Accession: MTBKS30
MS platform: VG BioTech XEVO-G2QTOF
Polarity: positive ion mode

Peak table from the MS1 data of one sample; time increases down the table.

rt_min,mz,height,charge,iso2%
7.03,223.990,1.7e2,-,-
7.03,158.005,1.1e2,-,-
7.03,147.116,1.0e2,-,-
7.03,128.951,1.7e2,-,-
7.03,211.171,1.5e2,-,-
7.03,387.262,1.3e2,-,-
7.03,190.955,1.2e2,-,-
7.03,188.955,1.1e2,-,-
7.03,147.932,1.0e2,-,-
7.04,223.168,2.0e2,-,-
7.04,253.216,1.4e2,-,-
7.04,295.232,1.4e2,-,-
7.04,185.150,1.3e2,-,-
7.04,183.137,1.7e2,-,-
7.04,186.981,1.5e2,-,-
7.05,324.216,2.7e2,-,-
7.05,102.035,1.7e2,-,-
7.05,131.532,1.2e2,-,-
7.05,149.130,1.2e2,-,-
7.05,406.278,2.4e2,-,-
7.05,153.128,2.0e2,-,-
7.05,503.243,1.8e2,-,-
7.06,224.165,1.7e2,-,-
7.07,343.232,1.1e2,-,-
7.07,224.169,1.2e2,-,-
7.07,579.238,1.1e2,-,-
7.08,139.990,1.8e2,-,-
7.08,186.953,1.6e2,-,-
7.08,549.216,2.6e2,-,-
7.08,214.089,2.2e2,-,-
7.08,94.045,1.1e2,-,-
7.08,128.108,1.0e2,-,-
7.08,113.018,1.0e2,-,-
7.09,188.958,1.8e2,-,-
7.09,113.016,1.2e2,-,-
7.09,549.208,2.5e2,-,-
7.09,405.295,2.2e2,-,-
7.09,521.245,2.0e2,-,-
7.09,190.960,1.3e2,-,-
7.09,156.989,1.2e2,-,-
